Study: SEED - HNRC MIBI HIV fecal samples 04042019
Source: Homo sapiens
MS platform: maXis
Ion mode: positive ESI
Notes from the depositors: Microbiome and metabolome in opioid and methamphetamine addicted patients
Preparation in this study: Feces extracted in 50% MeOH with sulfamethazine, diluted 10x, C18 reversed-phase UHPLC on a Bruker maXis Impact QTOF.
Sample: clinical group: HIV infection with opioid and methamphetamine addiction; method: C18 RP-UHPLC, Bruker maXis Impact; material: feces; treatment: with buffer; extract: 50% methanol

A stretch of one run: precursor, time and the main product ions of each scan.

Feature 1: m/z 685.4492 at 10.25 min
#mass/charge	Abundance
327.228	95
328.233	52
343.220	71
344.227	43
345.239	491
346.242	144
558.486	46
625.480	142
626.483	59
627.494	999
628.495	344
629.488	69

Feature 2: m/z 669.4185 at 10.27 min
#mass/charge	Abundance
327.229	33
345.241	35
505.415	21
527.405	29
628.494	35
629.368	25
667.490	468
669.419	999

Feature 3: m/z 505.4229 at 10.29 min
#mass/charge	Abundance
80.948	78
90.980	47
184.889	77
250.254	113
251.258	61
252.267	48
264.270	152
268.264	59
305.247	71
505.422	999

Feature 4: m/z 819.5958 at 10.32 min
#mass/charge	Abundance
283.260	7
284.269	9
819.596	999

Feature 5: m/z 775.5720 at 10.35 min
#mass/charge	Abundance
284.266	8
355.071	5
772.539	7
773.032	5
775.570	999

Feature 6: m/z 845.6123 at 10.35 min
#mass/charge	Abundance
216.921	9
226.952	6
309.283	6
553.423	6
677.501	11
678.518	7
845.612	999

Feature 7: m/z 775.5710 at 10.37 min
#mass/charge	Abundance
284.268	9
772.538	6
775.570	999

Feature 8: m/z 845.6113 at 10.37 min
#mass/charge	Abundance
309.280	15
310.286	11
678.514	8
845.611	999

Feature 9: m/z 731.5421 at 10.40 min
#mass/charge	Abundance
216.924	5
731.543	999

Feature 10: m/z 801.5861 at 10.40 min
#mass/charge	Abundance
801.374	6
801.585	999

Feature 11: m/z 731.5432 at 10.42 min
#mass/charge	Abundance
553.419	7
731.544	999

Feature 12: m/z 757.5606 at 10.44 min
#mass/charge	Abundance
216.924	6
757.559	999

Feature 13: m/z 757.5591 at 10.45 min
#mass/charge	Abundance
757.476	77
757.559	999

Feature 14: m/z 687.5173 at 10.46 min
#mass/charge	Abundance
685.448	6
687.517	999

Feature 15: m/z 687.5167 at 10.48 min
#mass/charge	Abundance
685.430	13
687.517	999

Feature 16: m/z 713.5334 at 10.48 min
#mass/charge	Abundance
713.449	141
713.533	999

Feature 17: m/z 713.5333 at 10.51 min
#mass/charge	Abundance
713.352	8
713.446	127
713.533	999

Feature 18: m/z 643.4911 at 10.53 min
#mass/charge	Abundance
323.199	13
325.215	9
326.215	7
327.226	13
531.363	8
605.455	17
606.458	6
643.491	999

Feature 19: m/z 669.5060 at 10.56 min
#mass/charge	Abundance
669.420	190
669.507	999

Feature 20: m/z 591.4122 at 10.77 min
#mass/charge	Abundance
80.948	85
273.181	530
274.183	89
327.228	999
328.234	183
533.453	206
534.456	78
555.436	974
556.440	410
557.444	69
588.554	57

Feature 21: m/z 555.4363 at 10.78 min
#mass/charge	Abundance
273.182	615
274.184	123
299.197	42
327.228	999
328.231	223
555.436	474

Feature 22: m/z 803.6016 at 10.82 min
#mass/charge	Abundance
311.301	6
325.211	8
327.234	10
428.152	8
555.429	9
556.442	7
581.453	20
582.454	6
607.467	22
608.463	8
657.370	7
681.374	10
682.387	7
801.431	6
801.499	94
803.601	999

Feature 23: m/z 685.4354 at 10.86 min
#mass/charge	Abundance
685.435	999

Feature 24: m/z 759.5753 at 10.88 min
#mass/charge	Abundance
97.079	9
101.072	234
102.071	10
102.128	11
327.228	16
607.465	21
608.474	10
757.473	232
759.575	999

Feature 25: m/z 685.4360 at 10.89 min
#mass/charge	Abundance
685.436	999

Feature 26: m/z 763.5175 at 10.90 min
#mass/charge	Abundance
101.071	999
102.073	87
226.953	72
325.215	41
327.224	57
607.474	71
759.583	98
760.576	436
761.580	245

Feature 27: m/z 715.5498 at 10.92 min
#mass/charge	Abundance
713.446	236
715.549	999

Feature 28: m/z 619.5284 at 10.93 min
#mass/charge	Abundance
80.948	52
125.990	48
267.089	99
269.100	106
299.200	62
301.214	89
321.240	114
323.256	304
324.264	78
325.210	107
327.231	46
329.962	48
331.951	127
337.167	142
339.164	102
351.962	82
393.974	172
413.974	98
415.970	84
455.982	94
475.993	140
477.990	313
540.007	868
541.012	78
558.022	216
581.455	205
617.510	153
619.529	999

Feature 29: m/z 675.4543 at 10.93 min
#mass/charge	Abundance
325.214	558
326.216	141
327.227	549
328.231	175
607.467	999
608.471	494
609.477	101
672.425	44

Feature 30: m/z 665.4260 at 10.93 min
#mass/charge	Abundance
325.211	534
326.215	89
327.228	428
328.230	92
351.229	55
439.206	59
440.209	45
495.270	231
496.271	45
551.330	75
552.330	55
607.397	63
607.467	999
608.396	47
608.472	341
609.473	77
633.478	94
663.451	50

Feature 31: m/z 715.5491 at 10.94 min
#mass/charge	Abundance
713.445	390
715.548	999

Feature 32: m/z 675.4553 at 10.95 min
#mass/charge	Abundance
325.212	550
326.216	109
327.227	455
328.234	71
607.468	999
608.469	524
609.468	69
672.527	108
673.531	49

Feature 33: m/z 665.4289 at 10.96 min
#mass/charge	Abundance
325.212	565
326.215	113
327.227	548
328.231	129
351.233	51
439.207	46
495.272	187
551.330	79
552.332	45
588.501	48
607.467	999
608.469	438
609.471	51
633.482	131
662.539	207
663.542	76

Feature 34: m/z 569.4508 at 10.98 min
#mass/charge	Abundance
158.968	46
264.273	45
266.285	126
267.288	50
284.297	151
287.196	679
288.203	54
327.229	999
328.229	125
548.541	251
549.544	46
569.453	605

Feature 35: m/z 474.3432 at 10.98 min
#mass/charge	Abundance
208.046	122
209.052	56
471.327	71
474.341	999

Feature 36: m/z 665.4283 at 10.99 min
#mass/charge	Abundance
90.978	44
216.922	63
226.952	44
311.295	243
312.296	62
325.213	506
327.225	442
328.229	78
379.281	96
380.281	53
495.270	112
551.336	49
587.503	42
588.502	59
607.468	999
608.471	340
633.488	103
662.544	233
663.545	90

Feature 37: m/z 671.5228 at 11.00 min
#mass/charge	Abundance
325.212	32
327.229	22
607.468	41
608.469	22
633.485	16
669.419	344
671.522	999

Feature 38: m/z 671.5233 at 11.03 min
#mass/charge	Abundance
325.211	73
327.228	50
607.469	54
633.486	41
669.419	999
671.523	456

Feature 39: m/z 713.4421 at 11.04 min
#mass/charge	Abundance
327.226	24
547.471	22
642.518	83
643.532	21
659.503	45
711.598	21
713.444	999

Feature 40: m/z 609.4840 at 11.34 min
#mass/charge	Abundance
327.228	999
328.232	196
609.482	420

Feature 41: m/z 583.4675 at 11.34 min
#mass/charge	Abundance
301.212	639
302.217	130
327.228	999
328.233	232
581.367	978
583.467	572

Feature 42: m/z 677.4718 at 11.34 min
#mass/charge	Abundance
327.227	999
328.232	205
339.185	146
341.180	54
609.483	888
610.483	472
611.492	95

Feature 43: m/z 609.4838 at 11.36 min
#mass/charge	Abundance
327.228	999
328.231	220
609.481	434

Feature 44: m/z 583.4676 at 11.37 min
#mass/charge	Abundance
301.212	288
302.216	62
327.227	486
328.232	80
581.367	999
583.468	240

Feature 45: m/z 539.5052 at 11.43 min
#mass/charge	Abundance
281.295	97
282.281	489
283.284	100
299.307	122
537.340	999

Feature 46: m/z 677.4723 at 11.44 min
#mass/charge	Abundance
327.228	888
328.232	161
609.484	999
610.488	406
611.488	72

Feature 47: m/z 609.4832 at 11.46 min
#mass/charge	Abundance
327.228	999
328.232	215
609.483	360

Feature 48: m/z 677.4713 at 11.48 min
#mass/charge	Abundance
327.228	968
328.233	258
609.483	999
610.487	478
611.494	64

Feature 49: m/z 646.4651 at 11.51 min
#mass/charge	Abundance
80.948	59
327.228	999
328.233	180
587.500	92
609.482	683
610.487	423
611.492	74

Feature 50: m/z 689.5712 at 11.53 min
#mass/charge	Abundance
226.951	58
321.240	105
327.230	105
407.312	462
408.320	166
587.503	174
588.509	83
589.504	49
618.526	83
625.392	106
686.432	107
689.566	999

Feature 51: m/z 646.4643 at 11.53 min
#mass/charge	Abundance
325.215	102
327.228	999
328.233	217
329.239	133
340.393	53
581.370	68
587.505	152
588.509	55
609.484	997
610.484	354
611.491	142
643.527	67
